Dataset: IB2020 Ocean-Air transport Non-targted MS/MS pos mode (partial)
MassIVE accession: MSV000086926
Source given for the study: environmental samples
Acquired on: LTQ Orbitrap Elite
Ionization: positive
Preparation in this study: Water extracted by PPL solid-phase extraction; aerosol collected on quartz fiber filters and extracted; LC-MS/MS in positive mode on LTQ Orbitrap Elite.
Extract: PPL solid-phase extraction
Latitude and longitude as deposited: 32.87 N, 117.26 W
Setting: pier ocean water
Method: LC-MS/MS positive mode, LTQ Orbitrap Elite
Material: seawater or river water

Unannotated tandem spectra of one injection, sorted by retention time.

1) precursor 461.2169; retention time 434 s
<95.085, 3>;<109.065, 3>;<119.085, 3>;<121.101, 3>;<159.081, 3>;<161.096, 3>;<177.090, 3>;<189.128, 3>;<205.123, 3>;<229.122, 4>;<365.173, 3>;<401.196, 3>;<417.225, 3>;<429.151, 3>;<429.194, 8>;<443.200, 7>;<443.243, 3>;<461.218, 100>

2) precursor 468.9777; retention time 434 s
<169.013, 5>;<174.067, 11>;<175.075, 5>;<186.016, 2>;<300.971, 1>;<324.063, 1>;<326.951, 1>;<342.073, 1>;<468.977, 100>

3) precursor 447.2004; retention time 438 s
<135.080, 3>;<149.095, 3>;<159.117, 2>;<161.096, 3>;<177.091, 3>;<327.156, 3>;<351.157, 3>;<355.152, 2>;<355.188, 3>;<369.168, 3>;<371.180, 3>;<403.169, 3>;<403.211, 4>;<411.213, 3>;<415.170, 6>;<429.182, 5>;<429.234, 5>;<447.197, 100>

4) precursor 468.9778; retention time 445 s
<169.013, 5>;<174.067, 11>;<175.075, 5>;<186.015, 2>;<300.971, 1>;<324.062, 1>;<326.951, 1>;<342.072, 1>;<468.976, 100>

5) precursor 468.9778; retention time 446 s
<169.013, 5>;<174.067, 11>;<175.075, 4>;<186.015, 2>;<300.972, 1>;<324.062, 1>;<326.951, 1>;<342.073, 1>;<468.977, 100>

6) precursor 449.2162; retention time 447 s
<109.065, 4>;<121.101, 4>;<161.096, 4>;<167.071, 4>;<191.106, 3>;<201.092, 3>;<203.107, 4>;<215.107, 4>;<229.122, 4>;<311.164, 4>;<339.160, 3>;<357.171, 5>;<375.182, 4>;<405.187, 5>;<417.149, 5>;<417.191, 8>;<431.207, 5>;<449.220, 100>

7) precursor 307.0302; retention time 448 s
<85.063, 17>;<85.068, 3>;<179.106, 4>;<222.972, 100>;<247.131, 3>;<248.988, 9>;<275.124, 2>;<289.179, 4>

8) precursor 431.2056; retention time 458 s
<95.085, 4>;<121.101, 3>;<151.075, 4>;<243.138, 4>;<253.122, 3>;<307.168, 4>;<311.164, 4>;<325.180, 4>;<339.157, 3>;<353.172, 5>;<353.209, 3>;<367.188, 4>;<371.184, 4>;<399.139, 4>;<399.178, 7>;<413.190, 8>;<413.241, 5>;<431.205, 100>

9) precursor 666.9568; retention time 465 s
<69.069, 4>;<86.096, 12>;<136.999, 3>;<149.995, 14>;<182.021, 62>;<218.057, 9>;<245.953, 6>;<250.083, 100>;<372.857, 73>;<389.883, 12>

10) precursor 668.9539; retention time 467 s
<92.887, 8>;<156.196, 9>;<172.208, 8>;<219.924, 8>;<238.179, 11>;<296.068, 8>;<368.093, 8>;<377.813, 8>;<391.866, 8>;<427.938, 8>;<454.243, 7>;<500.366, 16>;<501.374, 8>;<518.381, 46>;<519.386, 16>;<536.392, 100>;<537.398, 37>;<641.554, 9>

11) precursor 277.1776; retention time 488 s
<149.023, 21>;<150.068, 4>;<173.133, 4>;<175.076, 6>;<175.111, 6>;<189.127, 5>;<203.106, 6>;<217.085, 5>;<217.122, 14>;<217.158, 5>;<231.137, 8>;<245.117, 11>;<245.154, 4>;<249.130, 5>;<253.007, 4>;<259.131, 7>;<259.169, 9>;<277.178, 100>

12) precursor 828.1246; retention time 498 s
<68.061, 3>;<106.864, 3>;<184.074, 4>;<200.912, 3>;<211.923, 3>;<346.184, 6>;<347.191, 3>;<373.208, 5>;<386.221, 6>;<466.279, 10>;<536.320, 100>;<538.335, 32>;<572.297, 8>;<604.914, 3>;<664.223, 7>;<776.609, 3>;<818.399, 3>;<824.866, 3>

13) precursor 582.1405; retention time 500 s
<320.183, 4>;<330.167, 3>;<343.091, 2>;<402.188, 3>;<456.173, 4>;<474.209, 10>;<492.177, 3>;<510.186, 46>;<528.151, 3>;<546.162, 100>;<582.139, 18>

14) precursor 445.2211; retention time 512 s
<107.085, 4>;<109.064, 4>;<109.100, 3>;<119.085, 4>;<121.100, 5>;<148.003, 4>;<161.095, 4>;<173.095, 5>;<187.111, 4>;<231.138, 4>;<299.163, 3>;<367.185, 6>;<385.198, 5>;<401.189, 4>;<413.195, 6>;<427.208, 6>;<431.993, 4>;<445.219, 100>

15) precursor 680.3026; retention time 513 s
<156.102, 35>;<196.132, 8>;<236.164, 4>;<264.196, 5>;<282.206, 17>;<292.191, 6>;<310.200, 35>;<365.265, 4>;<438.113, 5>;<460.340, 9>;<478.351, 19>;<498.353, 4>;<516.367, 32>;<534.378, 100>;<552.389, 55>;<606.263, 9>;<662.288, 20>;<680.299, 44>

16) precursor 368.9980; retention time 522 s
<181.064, 5>;<187.038, 9>;<195.080, 10>;<199.075, 6>;<213.090, 3>;<223.075, 45>;<224.082, 6>;<227.069, 38>;<241.085, 100>;<242.093, 34>;<368.997, 7>

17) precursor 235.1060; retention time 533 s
<111.053, 22>;<151.039, 54>;<152.042, 3>;<235.106, 100>

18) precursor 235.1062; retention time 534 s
<111.053, 17>;<151.039, 46>;<152.042, 1>;<235.106, 100>

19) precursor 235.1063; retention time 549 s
<111.053, 14>;<133.064, 3>;<147.080, 2>;<147.116, 2>;<151.039, 36>;<175.075, 4>;<175.111, 8>;<179.070, 6>;<189.127, 4>;<217.122, 100>;<235.106, 88>

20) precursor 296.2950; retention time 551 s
<295.050, 1>;<296.061, 61>;<296.118, 8>;<296.153, 3>;<296.172, 3>;<296.294, 100>

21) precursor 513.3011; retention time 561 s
<139.015, 22>;<177.030, 2>;<195.042, 2>;<213.052, 9>;<313.273, 100>;<433.269, 5>

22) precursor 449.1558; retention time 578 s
<145.101, 3>;<243.046, 2>;<365.084, 2>;<367.107, 2>;<369.295, 3>;<383.097, 5>;<385.110, 4>;<403.122, 20>;<408.126, 13>;<421.133, 77>;<426.138, 100>;<444.149, 78>;<449.152, 23>

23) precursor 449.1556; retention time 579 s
<121.101, 3>;<133.102, 3>;<145.101, 3>;<187.111, 3>;<271.080, 3>;<365.083, 4>;<367.105, 3>;<369.298, 5>;<381.080, 3>;<383.097, 8>;<385.114, 4>;<403.122, 23>;<408.126, 15>;<421.133, 95>;<426.138, 100>;<439.143, 3>;<444.148, 86>;<449.152, 26>

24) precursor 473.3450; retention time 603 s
<455.273, 1>;<473.341, 100>

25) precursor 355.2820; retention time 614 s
<73.046, 1>;<89.059, 1>;<91.057, 14>;<98.984, 1>;<114.073, 4>;<187.036, 1>;<268.978, 5>;<285.009, 11>;<286.988, 3>;<303.019, 7>;<304.998, 1>;<355.281, 100>

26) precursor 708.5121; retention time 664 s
<184.071, 2>;<227.200, 12>;<439.198, 6>;<446.348, 2>;<472.363, 2>;<495.264, 100>;<497.271, 3>;<551.326, 98>;<553.333, 2>;<607.389, 34>;<663.452, 3>

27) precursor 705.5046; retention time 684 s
<146.981, 6>;<235.033, 11>;<279.059, 21>;<323.085, 22>;<337.270, 7>;<355.280, 61>;<391.220, 3>;<399.306, 47>;<417.235, 4>;<429.316, 13>;<435.247, 19>;<443.333, 9>;<453.214, 5>;<457.348, 12>;<479.274, 9>;<523.300, 16>;<617.436, 4>;<705.497, 100>

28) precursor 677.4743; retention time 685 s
<146.981, 13>;<191.007, 3>;<235.033, 8>;<279.059, 18>;<323.255, 20>;<341.265, 80>;<377.204, 5>;<385.291, 100>;<403.219, 11>;<421.231, 26>;<429.318, 2>;<447.247, 7>;<465.257, 18>;<489.352, 3>;<505.345, 2>;<589.419, 6>

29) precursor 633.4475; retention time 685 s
<146.981, 8>;<181.082, 2>;<191.007, 4>;<235.032, 3>;<297.239, 9>;<341.265, 84>;<359.197, 3>;<377.201, 11>;<385.289, 4>;<403.219, 6>;<421.230, 22>;<453.357, 3>;<461.322, 3>;<465.257, 2>;<475.338, 10>;<633.442, 100>

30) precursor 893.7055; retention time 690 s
<96.040, 1>;<118.072, 1>;<147.108, 1>;<154.815, 1>;<258.881, 1>;<311.882, 1>;<341.967, 1>;<454.532, 1>;<458.345, 1>;<718.814, 1>;<730.519, 3>;<732.535, 1>;<735.839, 1>;<824.891, 1>;<893.701, 100>

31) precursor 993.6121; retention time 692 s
<54.967, 4>;<62.022, 3>;<64.933, 3>;<113.861, 4>;<196.128, 3>;<222.964, 4>;<233.238, 4>;<290.701, 4>;<308.824, 4>;<313.236, 8>;<481.278, 15>;<535.316, 13>;<681.371, 7>;<694.377, 4>;<718.902, 6>;<735.417, 9>;<772.955, 4>;<993.608, 100>

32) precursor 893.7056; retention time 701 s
<114.063, 1>;<127.862, 1>;<132.101, 1>;<136.950, 1>;<163.042, 1>;<323.287, 1>;<327.845, 1>;<472.018, 1>;<478.415, 1>;<482.969, 1>;<544.298, 1>;<710.660, 1>;<730.525, 3>;<732.527, 1>;<883.353, 1>;<893.701, 100>

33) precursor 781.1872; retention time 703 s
<58.078, 2>;<98.111, 2>;<106.127, 2>;<117.018, 2>;<137.839, 2>;<241.290, 2>;<358.443, 2>;<388.340, 2>;<483.399, 2>;<498.608, 2>;<512.131, 2>;<571.608, 2>;<781.184, 100>

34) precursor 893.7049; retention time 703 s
<90.000, 1>;<127.123, 1>;<192.888, 1>;<232.031, 1>;<244.863, 1>;<286.205, 1>;<355.818, 1>;<524.401, 1>;<587.743, 1>;<659.463, 1>;<710.615, 1>;<714.403, 1>;<730.522, 3>;<732.534, 1>;<893.701, 100>

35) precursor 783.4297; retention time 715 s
<270.985, 11>;<273.179, 8>;<329.027, 5>;<555.218, 100>;<556.222, 20>;<783.426, 45>

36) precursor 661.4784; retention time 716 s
<146.981, 3>;<191.006, 3>;<235.034, 4>;<279.059, 4>;<311.253, 6>;<355.280, 28>;<385.290, 12>;<391.218, 5>;<399.306, 5>;<405.221, 3>;<413.321, 10>;<421.265, 14>;<435.241, 6>;<465.258, 4>;<479.272, 17>;<489.354, 6>;<493.290, 4>;<661.474, 100>

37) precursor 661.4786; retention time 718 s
<146.981, 6>;<191.008, 5>;<235.033, 7>;<279.058, 7>;<311.253, 7>;<351.287, 3>;<355.280, 45>;<385.290, 17>;<391.220, 8>;<399.307, 10>;<413.322, 14>;<421.267, 6>;<435.245, 11>;<465.257, 7>;<479.273, 23>;<489.352, 6>;<493.287, 10>;<661.475, 100>

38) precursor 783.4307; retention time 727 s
<270.985, 11>;<273.179, 10>;<288.996, 2>;<329.027, 5>;<555.219, 100>;<556.223, 26>;<557.220, 6>;<783.427, 42>

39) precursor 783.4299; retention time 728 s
<270.985, 11>;<273.179, 8>;<288.996, 2>;<329.026, 5>;<555.219, 100>;<556.222, 27>;<557.220, 5>;<783.427, 44>

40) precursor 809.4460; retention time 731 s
<270.985, 16>;<273.179, 7>;<288.995, 4>;<299.195, 9>;<329.026, 9>;<555.218, 100>;<556.222, 15>;<581.234, 57>;<582.237, 9>;<809.441, 60>

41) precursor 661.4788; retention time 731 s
<146.981, 6>;<191.008, 5>;<235.033, 6>;<279.059, 7>;<311.254, 9>;<351.285, 2>;<355.280, 51>;<385.290, 19>;<391.220, 9>;<399.306, 10>;<413.322, 16>;<417.233, 3>;<435.246, 13>;<465.256, 13>;<479.272, 25>;<489.346, 4>;<493.287, 11>;<661.474, 100>

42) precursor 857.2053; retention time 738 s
<52.997, 4>;<132.000, 4>;<154.900, 4>;<229.238, 4>;<255.780, 4>;<259.960, 4>;<283.172, 4>;<335.724, 4>;<350.051, 4>;<517.309, 4>;<528.365, 4>;<546.368, 4>;<562.639, 4>;<582.060, 4>;<595.236, 4>;<697.797, 5>;<699.247, 4>;<857.202, 100>

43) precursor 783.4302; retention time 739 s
<270.985, 11>;<273.179, 10>;<288.995, 3>;<329.027, 5>;<555.219, 100>;<556.222, 25>;<557.219, 2>;<783.426, 46>

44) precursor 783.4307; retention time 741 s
<270.985, 11>;<273.179, 9>;<288.995, 2>;<329.027, 5>;<555.219, 100>;<556.222, 22>;<783.426, 45>

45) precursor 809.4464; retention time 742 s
<270.985, 16>;<273.179, 5>;<288.994, 4>;<299.195, 8>;<303.293, 2>;<329.027, 10>;<555.218, 100>;<556.215, 3>;<581.234, 57>;<582.234, 3>;<809.441, 71>

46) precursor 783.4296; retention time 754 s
<227.200, 3>;<270.985, 10>;<273.179, 9>;<288.995, 2>;<329.026, 5>;<555.219, 100>;<556.221, 13>;<783.426, 48>

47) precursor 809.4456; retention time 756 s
<270.985, 17>;<273.178, 8>;<288.995, 3>;<299.195, 11>;<329.027, 11>;<555.219, 100>;<581.234, 80>;<614.121, 2>;<809.442, 81>

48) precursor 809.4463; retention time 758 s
<230.994, 2>;<270.985, 18>;<273.180, 8>;<288.997, 4>;<299.195, 11>;<329.027, 12>;<555.219, 100>;<556.223, 6>;<561.396, 2>;<581.234, 81>;<582.235, 4>;<809.441, 81>

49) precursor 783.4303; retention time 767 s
<270.985, 10>;<273.180, 9>;<285.241, 4>;<286.246, 3>;<288.996, 3>;<329.027, 5>;<555.219, 100>;<556.217, 2>;<783.426, 52>

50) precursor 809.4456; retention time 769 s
<230.993, 3>;<270.985, 17>;<273.180, 8>;<288.996, 4>;<299.194, 11>;<329.027, 10>;<555.219, 100>;<556.219, 4>;<581.234, 82>;<664.421, 2>;<809.441, 83>

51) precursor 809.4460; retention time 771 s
<127.124, 2>;<151.829, 2>;<162.834, 2>;<270.985, 18>;<273.179, 10>;<299.193, 10>;<300.748, 2>;<329.028, 9>;<418.849, 2>;<439.461, 2>;<453.280, 3>;<488.197, 2>;<555.218, 100>;<581.234, 78>;<583.429, 2>;<657.322, 2>;<683.573, 2>;<809.441, 84>

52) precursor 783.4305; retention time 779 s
<270.985, 10>;<273.178, 9>;<285.242, 4>;<286.246, 2>;<311.259, 2>;<329.027, 4>;<555.219, 100>;<783.427, 51>

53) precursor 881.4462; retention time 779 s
<230.992, 2>;<270.985, 32>;<288.996, 6>;<321.179, 15>;<323.040, 2>;<323.086, 6>;<323.195, 20>;<329.027, 21>;<367.113, 5>;<501.276, 3>;<501.368, 3>;<589.423, 2>;<603.219, 100>;<604.222, 22>;<605.234, 74>;<606.238, 16>;<881.444, 55>

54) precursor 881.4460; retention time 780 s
<270.985, 30>;<288.995, 6>;<321.179, 13>;<323.086, 2>;<323.194, 18>;<324.198, 2>;<329.027, 17>;<357.239, 2>;<367.110, 4>;<411.134, 2>;<473.338, 3>;<501.277, 3>;<603.218, 100>;<604.222, 26>;<605.234, 71>;<606.238, 18>;<881.444, 63>

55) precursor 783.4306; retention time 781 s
<270.985, 11>;<273.179, 9>;<285.242, 3>;<329.027, 6>;<555.219, 100>;<725.512, 3>;<783.426, 49>

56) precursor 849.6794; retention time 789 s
<801.620, 1>;<849.675, 100>

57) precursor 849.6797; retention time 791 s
<849.675, 100>

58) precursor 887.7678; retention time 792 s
<145.031, 2>;<152.064, 2>;<194.198, 2>;<196.896, 2>;<305.244, 19>;<323.255, 100>;<353.807, 2>;<400.812, 2>;<427.366, 3>;<555.216, 7>;<587.499, 97>;<605.509, 94>;<606.509, 4>;<615.843, 3>;<829.402, 5>;<862.456, 3>;<887.765, 52>

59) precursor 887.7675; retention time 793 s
<68.899, 3>;<95.934, 3>;<138.039, 3>;<213.269, 2>;<291.059, 3>;<305.242, 15>;<323.254, 97>;<407.728, 3>;<524.963, 3>;<553.508, 2>;<555.214, 8>;<586.935, 3>;<587.498, 93>;<605.508, 100>;<608.448, 3>;<662.715, 2>;<706.769, 3>;<887.762, 61>

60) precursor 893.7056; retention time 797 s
<538.231, 2>;<539.239, 100>;<893.701, 70>

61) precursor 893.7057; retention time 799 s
<539.239, 100>;<693.515, 3>;<893.702, 95>

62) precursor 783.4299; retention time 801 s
<58.005, 2>;<93.865, 2>;<198.973, 2>;<230.993, 4>;<245.788, 2>;<258.774, 2>;<265.859, 2>;<270.987, 10>;<273.180, 8>;<285.244, 3>;<329.026, 6>;<555.219, 100>;<557.416, 12>;<676.263, 2>;<721.672, 2>;<783.427, 51>

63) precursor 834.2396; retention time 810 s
<91.057, 33>;<149.045, 18>;<167.055, 55>;<225.042, 30>;<239.094, 85>;<240.095, 21>;<241.091, 22>;<285.008, 21>;<299.061, 100>;<300.061, 36>;<301.058, 40>;<355.069, 74>;<356.069, 40>;<357.067, 53>;<359.027, 46>;<360.027, 24>;<361.025, 30>;<373.078, 17>

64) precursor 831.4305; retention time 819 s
<270.985, 23>;<271.987, 2>;<273.179, 10>;<274.182, 3>;<288.997, 5>;<321.178, 12>;<322.183, 4>;<329.026, 12>;<555.218, 100>;<556.222, 46>;<557.210, 2>;<603.219, 57>;<604.222, 32>;<605.213, 3>;<831.425, 49>

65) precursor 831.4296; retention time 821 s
<91.057, 3>;<167.055, 7>;<225.043, 4>;<239.094, 13>;<270.985, 25>;<273.179, 11>;<285.008, 3>;<288.996, 5>;<299.061, 15>;<321.179, 13>;<329.026, 13>;<355.068, 16>;<359.027, 8>;<555.219, 100>;<556.221, 26>;<603.218, 60>;<604.221, 17>;<831.425, 55>

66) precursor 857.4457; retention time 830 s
<147.158, 2>;<226.743, 2>;<270.984, 13>;<273.179, 5>;<288.996, 3>;<329.025, 10>;<347.194, 11>;<360.862, 2>;<395.426, 3>;<534.756, 2>;<555.219, 100>;<581.231, 5>;<603.217, 5>;<629.232, 20>;<636.413, 5>;<728.298, 2>;<814.984, 2>;<857.443, 43>

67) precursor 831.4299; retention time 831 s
<112.134, 2>;<185.824, 2>;<263.126, 2>;<270.985, 20>;<273.180, 6>;<285.242, 4>;<321.178, 12>;<329.027, 10>;<373.988, 3>;<555.218, 100>;<575.181, 4>;<579.356, 4>;<583.252, 3>;<603.218, 70>;<614.378, 2>;<668.034, 2>;<697.255, 2>;<831.424, 81>

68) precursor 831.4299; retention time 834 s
<176.799, 2>;<270.985, 21>;<273.180, 7>;<288.996, 3>;<321.178, 13>;<329.028, 11>;<361.251, 3>;<442.188, 2>;<453.219, 3>;<491.386, 2>;<555.219, 100>;<579.357, 5>;<583.247, 4>;<603.218, 70>;<674.770, 3>;<789.850, 2>;<794.867, 2>;<831.425, 74>

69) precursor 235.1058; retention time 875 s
<111.053, 20>;<147.080, 2>;<151.038, 51>;<161.095, 2>;<175.075, 3>;<175.111, 4>;<179.069, 2>;<179.107, 2>;<189.091, 2>;<189.126, 5>;<193.085, 2>;<193.122, 3>;<203.106, 2>;<207.053, 3>;<207.101, 2>;<217.085, 3>;<217.120, 5>;<235.105, 100>

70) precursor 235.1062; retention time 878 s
<111.053, 18>;<147.080, 2>;<151.038, 54>;<151.074, 2>;<161.095, 2>;<175.074, 4>;<175.112, 5>;<177.090, 2>;<179.105, 3>;<189.089, 2>;<189.127, 4>;<203.068, 2>;<207.052, 3>;<207.100, 2>;<207.137, 2>;<217.084, 3>;<217.121, 5>;<235.104, 100>

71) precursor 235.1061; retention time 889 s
<111.053, 16>;<147.080, 2>;<147.116, 2>;<151.038, 47>;<161.096, 2>;<175.075, 4>;<175.111, 4>;<179.068, 2>;<179.106, 2>;<189.090, 2>;<189.126, 3>;<193.085, 2>;<193.121, 3>;<207.053, 3>;<207.100, 3>;<217.084, 3>;<217.120, 4>;<235.105, 100>

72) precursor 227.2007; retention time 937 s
<55.958, 1>;<74.002, 1>;<87.078, 1>;<100.112, 12>;<117.046, 1>;<155.084, 1>;<172.926, 1>;<182.786, 1>;<199.111, 1>;<209.080, 1>;<209.164, 14>;<227.199, 100>

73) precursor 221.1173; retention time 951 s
<121.064, 5>;<137.059, 4>;<147.079, 4>;<151.074, 3>;<161.060, 8>;<161.095, 7>;<161.132, 4>;<165.054, 28>;<165.090, 3>;<175.075, 5>;<175.111, 10>;<175.147, 4>;<179.106, 26>;<193.085, 4>;<193.122, 6>;<203.069, 6>;<203.106, 14>;<221.115, 100>
